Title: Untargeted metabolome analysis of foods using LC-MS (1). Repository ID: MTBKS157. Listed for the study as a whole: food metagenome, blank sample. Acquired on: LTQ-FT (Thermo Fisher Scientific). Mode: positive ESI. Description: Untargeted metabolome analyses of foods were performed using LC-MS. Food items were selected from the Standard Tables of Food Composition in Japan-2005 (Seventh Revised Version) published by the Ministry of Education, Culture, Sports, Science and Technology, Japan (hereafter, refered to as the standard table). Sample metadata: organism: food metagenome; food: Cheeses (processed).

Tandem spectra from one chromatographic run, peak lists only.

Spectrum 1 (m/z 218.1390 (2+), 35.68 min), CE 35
mz,intensity
322.2410,100
270.1829,75
166.0361,56
253.1908,40
323.2103,10
85.9488,8
119.9787,6
271.2814,5

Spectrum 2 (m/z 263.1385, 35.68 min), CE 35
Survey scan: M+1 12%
mz,intensity
115.9352,100
119.9539,25
246.1891,7

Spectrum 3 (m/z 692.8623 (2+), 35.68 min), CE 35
mz,intensity
891.5104,100
494.4099,82
684.1874,57
584.0703,44
618.5670,34
892.6087,31
627.3801,30
937.6125,25
575.1243,23
628.0086,22

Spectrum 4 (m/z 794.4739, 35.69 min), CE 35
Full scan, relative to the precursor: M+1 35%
mz,intensity
777.5583,100
690.7381,64
655.6059,63
786.2089,57
680.8531,54
618.9803,53
555.6683,52
483.1232,51
784.7045,45
673.8379,44

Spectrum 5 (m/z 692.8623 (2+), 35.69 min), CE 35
mz,intensity
891.5044,100
494.3422,81
684.1792,78
584.0712,65
627.6143,49
892.5402,38
618.5428,23
575.0689,23
675.6542,23
495.3978,22

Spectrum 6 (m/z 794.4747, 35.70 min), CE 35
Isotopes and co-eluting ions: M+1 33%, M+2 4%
mz,intensity
776.3797,100
646.5048,37
576.3166,33
528.4095,32
761.1360,32
664.5696,26
602.1978,21
745.4213,19
586.5062,17
783.1494,16

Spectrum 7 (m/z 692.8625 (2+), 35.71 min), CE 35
mz,intensity
891.5163,100
494.3224,85
684.1798,59
627.6066,46
892.5349,38
675.1956,33
583.8877,32
937.6039,30
618.6518,30
575.2652,27

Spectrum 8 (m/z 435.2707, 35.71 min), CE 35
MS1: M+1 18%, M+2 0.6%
mz,intensity
288.2359,100
270.2365,78
253.1821,69
400.2903,42
401.3200,19
418.2660,15
289.2185,15
271.2242,15
305.1864,10
254.2929,9

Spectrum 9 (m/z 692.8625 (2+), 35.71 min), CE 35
mz,intensity
891.5136,100
494.2891,88
684.1976,73
584.0945,53
627.6044,49
892.4887,32
618.6769,29
575.1589,20
937.5001,20
809.4611,18

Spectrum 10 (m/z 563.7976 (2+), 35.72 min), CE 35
mz,intensity
555.0696,100
864.5110,23
846.5388,16
263.1297,10
865.5693,7
847.6026,6
641.5760,5
490.5644,3
434.2312,3
756.5504,3

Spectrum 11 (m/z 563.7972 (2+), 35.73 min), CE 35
mz,intensity
555.0775,100
864.5408,21
846.5197,12
263.2071,9
847.5175,6
865.5558,6
499.5896,5
641.4438,5
481.5259,4
434.1134,3

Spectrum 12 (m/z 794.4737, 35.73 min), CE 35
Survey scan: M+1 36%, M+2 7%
mz,intensity
776.4169,100
558.3427,87
608.5956,67
663.1584,60
771.7549,53
740.2536,40
759.4698,38
430.4323,36
377.3043,35
647.7114,32

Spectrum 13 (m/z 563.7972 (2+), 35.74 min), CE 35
mz,intensity
555.1064,100
864.4993,21
846.5652,12
263.1334,10
555.9761,9
865.5041,8
847.5453,7
499.5208,5
490.5109,4
641.4769,4

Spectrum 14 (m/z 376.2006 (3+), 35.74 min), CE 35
mz,intensity
364.5323,100
353.3037,23
442.8040,17
355.0210,14
378.8073,14
434.2308,13
298.6656,10
341.4029,9
513.3533,8
400.2199,7

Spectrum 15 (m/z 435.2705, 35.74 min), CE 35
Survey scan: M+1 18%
mz,intensity
288.2739,100
253.1759,69
270.2289,69
400.2826,44
418.3158,18
401.3002,15
271.2156,14
289.2274,13
305.2252,12
254.2119,10

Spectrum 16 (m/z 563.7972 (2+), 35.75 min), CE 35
mz,intensity
555.0701,100
864.4943,20
846.5733,13
263.2127,8
865.5593,6
847.5549,4
641.4391,4
481.5113,4
546.1763,3
434.0383,3

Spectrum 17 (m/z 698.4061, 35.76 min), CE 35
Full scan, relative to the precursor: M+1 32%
mz,intensity
482.3030,100
528.3466,97
464.3196,11
680.3655,9
383.1909,8
312.1287,8
454.3073,7
318.2998,4
294.2341,3
579.2775,2

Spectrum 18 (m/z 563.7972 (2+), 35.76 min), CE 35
mz,intensity
554.9346,100
555.5901,57
864.5109,29
846.4944,17
263.1070,13
865.5609,11
847.5126,8
499.5867,6
641.5215,6
434.1379,5

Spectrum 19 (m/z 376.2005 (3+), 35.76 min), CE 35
mz,intensity
364.5740,100
353.2452,26
355.1286,20
442.9763,17
378.7545,15
321.3375,13
494.4341,11
263.1835,11
400.2753,10
434.3528,9

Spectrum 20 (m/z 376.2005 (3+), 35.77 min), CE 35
mz,intensity
364.6665,100
353.2361,22
442.9636,20
355.1861,18
434.3020,15
379.0205,14
341.4258,9
298.8183,9
263.1889,9
321.2683,8

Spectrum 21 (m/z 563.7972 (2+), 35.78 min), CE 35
mz,intensity
554.9290,100
555.5865,57
864.4893,27
846.5070,17
263.1085,14
865.5120,12
847.5798,10
641.5126,6
499.4825,6
546.1939,5

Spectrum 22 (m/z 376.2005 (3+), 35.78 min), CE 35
mz,intensity
364.5708,100
442.9459,30
353.1725,24
355.0227,17
378.6922,15
321.3488,12
434.3670,12
513.2979,11
423.8636,11
341.2134,10

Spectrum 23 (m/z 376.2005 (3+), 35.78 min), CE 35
mz,intensity
364.6497,100
353.2161,24
442.9548,22
355.1323,15
379.0252,14
434.3111,12
298.7665,11
321.3445,11
341.1896,9
513.3821,8

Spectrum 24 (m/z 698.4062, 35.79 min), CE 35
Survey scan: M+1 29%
mz,intensity
482.2874,100
528.3299,95
464.2823,11
383.2943,10
680.3999,9
312.2164,9
454.4039,6
318.2621,4
510.3918,3
294.3007,2

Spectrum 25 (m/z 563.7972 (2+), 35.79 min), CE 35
mz,intensity
555.1400,100
864.4825,18
556.0226,14
846.4970,11
865.5026,10
263.2112,9
847.5416,7
866.5335,5
641.4736,4
499.5668,3

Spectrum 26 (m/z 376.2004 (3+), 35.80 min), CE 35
mz,intensity
364.6296,100
353.1561,29
442.9243,25
321.3516,15
355.1734,14
434.3620,12
513.2513,9
379.4126,9
341.3950,8
400.3023,8

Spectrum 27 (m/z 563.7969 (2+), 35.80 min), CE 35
mz,intensity
555.1762,100
864.5125,18
556.0582,13
865.5219,10
846.5424,9
263.1557,9
847.5474,6
641.5411,4
499.4299,3
546.6324,2

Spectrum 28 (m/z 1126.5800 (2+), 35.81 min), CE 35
mz,intensity
1108.5806,100
864.4919,52
846.5278,43
709.4672,18
727.4612,12
836.5492,11
691.4749,6
818.6105,5
641.4435,5
733.4670,3

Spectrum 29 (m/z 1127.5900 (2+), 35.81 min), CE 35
mz,intensity
1108.6384,100
864.5109,60
1109.6145,52
846.5094,43
709.5450,19
847.5198,18
865.5597,17
727.4385,13
1963.3669,9
1989.2628,9

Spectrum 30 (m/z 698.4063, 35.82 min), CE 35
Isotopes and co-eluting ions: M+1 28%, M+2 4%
mz,intensity
482.3722,100
528.3825,92
464.3725,11
383.1726,10
680.3751,8
312.2626,6
454.3362,5
318.3090,3
294.1875,3
510.3427,3

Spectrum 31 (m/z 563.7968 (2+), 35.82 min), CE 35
mz,intensity
555.1303,100
864.4915,18
556.0908,14
846.4814,9
263.1082,8
865.4678,8
847.5124,6
641.3925,3
499.5227,3
756.4340,3

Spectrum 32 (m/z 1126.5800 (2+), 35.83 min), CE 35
mz,intensity
1108.6123,100
864.6039,55
846.5341,48
709.5181,20
727.4810,10
836.6249,9
818.5908,7
691.5132,6
641.5054,5
1998.4615,4

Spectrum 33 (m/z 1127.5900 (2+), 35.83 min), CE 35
mz,intensity
1108.6044,100
864.4980,52
1109.6292,47
846.4910,45
709.4549,20
865.5806,18
847.5576,16
727.4592,13
836.5223,11
818.5673,7

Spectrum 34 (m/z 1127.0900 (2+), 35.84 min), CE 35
mz,intensity
1108.5840,100
864.5309,56
846.5433,42
709.5098,20
727.4562,13
836.6086,9
1109.6118,7
818.5273,6
691.4739,6
641.4934,5

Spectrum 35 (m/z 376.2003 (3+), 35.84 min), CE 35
mz,intensity
364.6903,100
353.1689,19
442.9738,18
355.1056,15
321.3557,11
379.1435,10
434.2641,9
298.7756,8
263.2111,7
494.3214,7

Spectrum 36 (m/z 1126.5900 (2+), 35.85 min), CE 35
mz,intensity
1108.5870,100
864.5627,53
846.5492,46
1972.0409,20
709.5012,17
727.4604,13
836.5732,10
818.5413,7
691.5276,7
641.4501,5

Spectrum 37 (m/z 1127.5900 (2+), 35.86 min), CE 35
mz,intensity
1108.6411,100
864.5236,60
1109.6235,48
846.5304,45
709.4739,18
865.6068,18
847.5298,17
727.4978,13
836.5765,10
1983.7501,8

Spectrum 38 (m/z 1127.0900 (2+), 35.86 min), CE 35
mz,intensity
1108.6492,100
864.5442,55
846.5432,43
709.5377,19
727.4497,12
836.6895,10
1109.6642,6
691.5029,5
818.5062,5
641.5598,5

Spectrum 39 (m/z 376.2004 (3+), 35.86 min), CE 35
mz,intensity
364.6931,100
353.1773,22
355.2222,18
442.9859,18
434.4228,14
321.4448,11
379.1050,11
298.8193,9
513.3508,8
341.5008,8

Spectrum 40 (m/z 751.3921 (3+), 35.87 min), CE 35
mz,intensity
1975.5619,100
1982.6776,96
1999.3470,73
1973.7482,69
1985.6624,50
1939.5494,27
1978.4152,25
707.9430,24
733.2643,24
953.9061,20

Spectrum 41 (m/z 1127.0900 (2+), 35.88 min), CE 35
mz,intensity
1108.5789,100
864.5138,52
846.5210,46
709.4913,20
727.4755,11
836.5760,8
1109.7205,6
818.6228,5
1996.9240,5
691.4941,5

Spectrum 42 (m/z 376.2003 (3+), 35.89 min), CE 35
mz,intensity
364.7231,100
353.1806,24
442.9919,21
355.2940,15
379.0374,12
341.3467,9
434.5033,9
298.7241,9
513.2673,8
321.2301,7

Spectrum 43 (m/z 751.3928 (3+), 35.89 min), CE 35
mz,intensity
1971.1068,100
1993.3855,65
1982.0001,63
1995.6506,58
1972.4114,45
1888.4958,41
1930.9572,37
1843.3837,24
1881.0946,16
1960.4031,16

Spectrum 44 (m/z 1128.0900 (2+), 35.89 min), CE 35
mz,intensity
1109.6558,100
865.5547,45
847.5439,38
864.5337,21
846.5092,18
1971.0305,18
1108.9637,15
710.4754,14
1941.0730,13
1995.2117,11

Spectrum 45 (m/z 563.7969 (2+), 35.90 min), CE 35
mz,intensity
555.5386,100
865.5289,18
847.5598,11
556.4771,9
263.1483,6
866.4979,5
864.4963,5
546.7155,3
848.5694,3
846.5906,3

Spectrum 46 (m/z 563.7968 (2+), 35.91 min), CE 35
mz,intensity
555.5547,100
865.5486,16
847.5428,8
263.1588,6
864.4797,6
866.6210,5
846.5445,4
556.5624,4
500.0995,4
264.2369,3

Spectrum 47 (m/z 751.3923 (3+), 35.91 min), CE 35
mz,intensity
1958.3558,100
1970.4065,90
1969.2166,56
696.7632,15
1988.5994,13
1972.0431,11
1991.6239,11
881.9548,11
1985.2639,9
1992.9095,8

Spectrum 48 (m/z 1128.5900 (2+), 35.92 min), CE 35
mz,intensity
1109.6248,100
1110.7137,50
865.5168,43
847.5404,35
864.6998,20
1993.0017,16
846.5497,16
710.5278,14
866.5675,12
848.6292,11

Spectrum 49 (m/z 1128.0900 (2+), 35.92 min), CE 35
mz,intensity
1109.6039,100
865.5505,35
847.5389,32
864.5056,18
846.4822,12
710.4978,10
709.4854,8
728.5444,7
837.5190,7
1110.6624,4

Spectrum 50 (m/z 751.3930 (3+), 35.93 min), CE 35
mz,intensity
1822.9084,100
1960.5590,68
1974.9856,62
1934.0179,61
1982.5802,50
696.7163,46
881.5792,39
1880.0873,36
663.6552,25
1952.2542,24

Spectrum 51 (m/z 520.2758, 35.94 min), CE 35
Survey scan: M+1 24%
mz,intensity
292.1747,100
407.2334,91
293.1218,79
310.1382,51
339.2473,17
502.2740,16
247.0284,14
321.3381,7
211.1057,7
474.2756,7

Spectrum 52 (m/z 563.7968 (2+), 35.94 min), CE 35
mz,intensity
555.4328,100
556.1074,37
865.5583,23
847.5613,13
263.1239,8
864.5093,6
866.5090,6
499.9421,5
846.4836,5
848.5992,4

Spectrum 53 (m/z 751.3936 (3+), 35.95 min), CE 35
mz,intensity
1998.0819,100
1980.1840,91
1963.6825,72
1970.7394,61
1978.8264,60
1992.2606,43
1996.2013,40
1977.4768,28
1799.6082,11
976.6241,11

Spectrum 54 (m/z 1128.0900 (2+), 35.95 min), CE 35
mz,intensity
1109.6339,100
865.5286,47
847.5192,40
864.4860,20
846.5320,18
1108.9863,15
710.5420,12
709.4889,9
728.4781,9
837.5153,7

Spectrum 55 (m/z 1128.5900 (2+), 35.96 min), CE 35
mz,intensity
1109.5938,100
865.5448,43
1110.6178,32
847.5846,31
846.7782,18
864.4930,15
710.5422,13
1937.9862,9
728.4995,9
1965.2229,9

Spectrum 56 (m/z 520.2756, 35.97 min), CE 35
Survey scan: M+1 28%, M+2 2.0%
mz,intensity
407.3373,100
292.1531,97
293.2034,70
310.2212,49
339.2443,19
502.3540,12
247.1702,11
211.1341,8
321.2935,7
503.2593,6

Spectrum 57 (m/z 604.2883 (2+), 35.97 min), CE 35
mz,intensity
498.4091,100
995.4971,23
449.4404,8
555.2311,5
538.7925,4
996.5510,4
489.5746,3
432.8187,2

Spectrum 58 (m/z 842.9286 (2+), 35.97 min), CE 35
mz,intensity
1126.6123,100
559.3058,27
541.3301,10
563.9020,10
428.2236,6
711.4000,4
523.3011,4
1108.6676,4
729.4037,4
341.0483,3

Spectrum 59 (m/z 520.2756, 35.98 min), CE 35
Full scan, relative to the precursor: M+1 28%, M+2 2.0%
mz,intensity
292.2082,100
407.2777,84
293.2047,82
310.1339,56
408.3345,18
339.2138,16
502.2891,15
247.1464,14
294.2616,14
503.3220,11

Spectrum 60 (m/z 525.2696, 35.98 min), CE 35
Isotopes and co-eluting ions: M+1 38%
mz,intensity
263.0816,100
478.7556,60
244.1823,41
514.2258,24
507.1321,14
421.7347,12
337.6660,11
354.7604,11
418.3327,10
414.8628,9

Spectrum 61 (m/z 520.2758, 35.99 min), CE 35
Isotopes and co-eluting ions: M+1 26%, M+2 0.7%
mz,intensity
407.2411,100
292.1720,99
293.1174,78
310.1177,58
339.1811,21
502.2791,18
247.1672,13
211.1159,9
321.2603,8
474.3057,6

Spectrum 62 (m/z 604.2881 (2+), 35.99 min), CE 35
mz,intensity
498.3864,100
995.5258,22
449.3773,8
555.2551,4
996.5577,3
538.8720,3

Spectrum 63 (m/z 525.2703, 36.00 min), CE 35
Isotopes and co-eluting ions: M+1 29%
mz,intensity
263.0837,100
244.0768,53
479.0563,28
357.2825,18
514.4318,16
507.0701,14
508.2776,11
433.3734,7
337.2382,7
355.1797,6

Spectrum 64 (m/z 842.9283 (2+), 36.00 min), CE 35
mz,intensity
1126.6681,100
711.5267,52
729.4976,51
825.5607,35
559.2568,28
824.4586,27
582.2755,19
598.4011,17
730.5132,15
563.9799,15

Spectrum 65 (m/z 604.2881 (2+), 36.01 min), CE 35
mz,intensity
498.4576,100
995.4902,19
996.4798,8
449.3878,4
555.4926,4
538.7688,4
489.5101,2

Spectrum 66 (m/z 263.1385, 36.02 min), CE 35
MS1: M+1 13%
mz,intensity
115.9637,100
119.9286,22
246.1761,6

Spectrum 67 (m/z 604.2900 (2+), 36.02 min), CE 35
mz,intensity
498.4307,100
995.4875,20
555.4032,4
449.4276,4
996.4567,4
538.8702,3
489.6492,2
432.8835,2

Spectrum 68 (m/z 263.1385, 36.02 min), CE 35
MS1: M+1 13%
mz,intensity
166.0849,100
115.9079,9
247.1115,8
219.1070,7
116.9733,6
117.9698,3

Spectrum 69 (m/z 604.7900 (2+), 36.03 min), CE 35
mz,intensity
498.4858,100
995.4819,18
449.4891,6
996.4623,6
539.0505,4
555.5217,3
489.6694,2

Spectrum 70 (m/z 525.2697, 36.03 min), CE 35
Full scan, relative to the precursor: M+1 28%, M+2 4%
mz,intensity
263.1795,100
244.1957,57
478.6867,54
354.7655,10
479.4237,7
345.6993,6
507.3486,6
514.3785,5
473.7307,4
489.4167,4

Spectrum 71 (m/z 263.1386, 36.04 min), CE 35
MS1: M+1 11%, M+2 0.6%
mz,intensity
115.9309,100
119.9113,22
246.1084,8

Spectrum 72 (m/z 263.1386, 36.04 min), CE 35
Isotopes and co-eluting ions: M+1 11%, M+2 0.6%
mz,intensity
165.9642,100
115.9805,10
247.0509,9
219.1574,7
116.9764,5
119.9720,3
118.0598,3
236.7456,2

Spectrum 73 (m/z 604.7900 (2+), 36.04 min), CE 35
mz,intensity
498.4554,100
995.4704,17
996.5300,8
449.5266,7
555.5652,5
499.3972,3
539.0008,3
489.5171,2

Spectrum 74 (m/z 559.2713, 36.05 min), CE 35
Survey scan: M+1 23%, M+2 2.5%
mz,intensity
541.2956,100
428.1356,61
523.1370,35
341.1458,22
410.2464,12
323.1190,11
297.2305,7
400.2932,5
546.8093,4
347.2067,3

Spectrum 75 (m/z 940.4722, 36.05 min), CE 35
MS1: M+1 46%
mz,intensity
923.4808,100
616.3778,46
808.4078,28
922.6678,25
730.4861,20
790.4384,14
827.5740,12
535.4354,11
598.3917,7
599.4817,6

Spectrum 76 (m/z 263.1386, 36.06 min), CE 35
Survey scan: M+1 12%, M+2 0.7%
mz,intensity
115.9101,100
119.9472,20
246.1567,5

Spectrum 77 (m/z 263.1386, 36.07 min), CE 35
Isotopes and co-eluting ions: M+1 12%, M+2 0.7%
mz,intensity
166.0033,100
247.0730,7
219.1563,7
115.9646,5
117.0356,3
236.7513,3

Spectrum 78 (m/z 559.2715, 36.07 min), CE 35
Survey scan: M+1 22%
mz,intensity
541.2776,100
428.2261,62
523.2322,49
341.0627,25
410.1702,12
323.1653,11
297.0994,10
400.1203,5
546.7832,3
494.9196,3

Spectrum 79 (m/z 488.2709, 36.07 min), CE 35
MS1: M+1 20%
mz,intensity
470.3363,100
357.2454,33
471.3068,23
340.1014,22
258.0764,10
453.1833,10
425.0129,6
231.2113,6
312.1343,5
246.1378,3

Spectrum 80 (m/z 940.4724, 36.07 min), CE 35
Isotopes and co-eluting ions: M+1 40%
mz,intensity
923.4976,100
616.3867,45
808.3936,30
922.6171,26
730.3148,18
790.4056,13
535.3790,12
827.5095,10
713.3241,6
599.4102,6

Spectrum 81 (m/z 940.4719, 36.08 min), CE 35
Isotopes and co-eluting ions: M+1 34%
mz,intensity
923.5594,100
616.4227,35
808.4689,23
730.4088,17
922.4090,15
790.4557,15
535.4867,14
827.5572,13
598.3649,6
599.5068,5

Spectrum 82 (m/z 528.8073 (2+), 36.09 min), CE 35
mz,intensity
778.5532,100
779.5715,33
279.1416,30
424.5272,11
438.5702,10
760.6526,9
665.5679,7
519.8080,7
447.5690,4
761.6419,4

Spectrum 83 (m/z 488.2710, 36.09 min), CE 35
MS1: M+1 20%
mz,intensity
470.3462,100
357.2313,27
340.0651,25
471.2150,23
453.1194,11
258.1259,11
231.0820,5
339.3491,5
424.9598,5
246.1976,4

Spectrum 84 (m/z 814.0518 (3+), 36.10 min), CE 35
mz,intensity
1075.1898,100
929.6897,96
848.6407,64
717.1222,44
994.1386,31
747.1265,30
1840.5902,28
1945.2343,24
620.1451,21
1940.3951,20

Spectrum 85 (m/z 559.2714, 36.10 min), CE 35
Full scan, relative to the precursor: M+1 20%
mz,intensity
541.3071,100
428.2701,59
523.1574,39
341.1697,26
410.1789,12
323.1553,10
297.1657,6
400.1631,5
524.2217,3
494.9520,3

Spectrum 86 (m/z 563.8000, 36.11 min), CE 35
mz,intensity
555.1036,100
263.1327,13
522.8084,7
490.5709,7
546.1532,5
481.5251,4
499.3431,4
434.2269,3
468.2386,3
382.2206,2

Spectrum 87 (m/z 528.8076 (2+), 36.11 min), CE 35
mz,intensity
778.5674,100
279.1141,33
779.5718,29
760.5848,8
438.5837,8
424.5136,8
665.4465,5
447.5587,3
392.2719,3
280.2365,3

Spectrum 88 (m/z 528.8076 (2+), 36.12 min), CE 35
mz,intensity
778.5677,100
779.5521,45
279.1205,35
438.4144,10
780.5859,9
665.5087,9
424.6234,8
760.6046,7
392.1913,7
519.9113,6

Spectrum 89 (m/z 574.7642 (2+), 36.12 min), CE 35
mz,intensity
525.9822,100
948.4086,80
474.8879,78
835.3818,58
425.9459,26
850.4756,26
565.7756,17
949.3862,15
517.2133,13
200.9931,11

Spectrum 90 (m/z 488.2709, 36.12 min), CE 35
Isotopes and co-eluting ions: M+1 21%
mz,intensity
470.3292,100
340.0047,30
357.1863,29
471.2077,23
453.0832,12
258.1244,10
246.1188,6
312.0573,5
425.0364,4
231.1532,4

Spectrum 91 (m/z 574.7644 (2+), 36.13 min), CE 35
mz,intensity
526.0168,100
948.4058,66
474.7845,62
835.3465,44
850.4797,23
949.4962,18
425.7633,17
565.7108,13
517.2165,13
475.4614,12

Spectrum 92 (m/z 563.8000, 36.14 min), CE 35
mz,intensity
555.0505,100
263.1273,11
522.7574,11
499.5743,4
506.8721,4
546.4514,3
481.4869,3
491.0507,3
490.2943,2
433.7111,2

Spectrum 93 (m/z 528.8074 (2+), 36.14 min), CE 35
mz,intensity
778.5366,100
279.1206,36
779.6285,33
438.4455,9
760.5903,8
520.0555,8
665.5252,7
424.2905,7
392.2606,5
424.9706,5

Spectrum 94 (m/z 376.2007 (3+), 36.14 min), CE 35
mz,intensity
364.5750,100
353.2802,23
378.7409,19
442.8499,19
434.2973,15
355.0432,11
298.6763,10
321.2789,10
400.2181,9
423.8321,8

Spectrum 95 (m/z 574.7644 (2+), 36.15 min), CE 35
mz,intensity
526.0790,100
474.9101,74
948.4409,56
835.3754,38
949.4067,23
850.4634,22
836.4819,15
425.9427,12
565.7877,12
517.6462,11

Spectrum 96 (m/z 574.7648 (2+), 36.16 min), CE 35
mz,intensity
526.0084,100
474.8891,68
948.3900,68
835.4207,48
850.4846,24
949.4763,21
426.0502,19
517.2493,16
566.0634,15
201.0208,10

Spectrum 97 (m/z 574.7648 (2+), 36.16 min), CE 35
mz,intensity
526.0596,100
474.9728,71
948.4606,69
835.3646,35
949.4410,28
850.5088,22
425.9619,19
836.5361,13
565.8371,12
201.0978,11

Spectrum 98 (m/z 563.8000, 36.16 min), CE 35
mz,intensity
555.0909,100
263.2046,9
522.7226,5
490.5685,4
434.0071,4
506.8345,2
546.2574,2

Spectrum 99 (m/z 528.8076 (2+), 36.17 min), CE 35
mz,intensity
778.5632,100
779.5421,39
279.1358,33
438.4646,12
520.1653,9
780.6329,7
424.3702,6
665.4442,6
280.2276,6
760.5997,6

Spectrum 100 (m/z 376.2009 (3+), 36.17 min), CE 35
mz,intensity
364.6231,100
353.2758,24
442.8344,20
355.0329,13
378.7718,13
434.2899,11
341.3423,10
321.2696,10
400.2505,9
263.2094,6
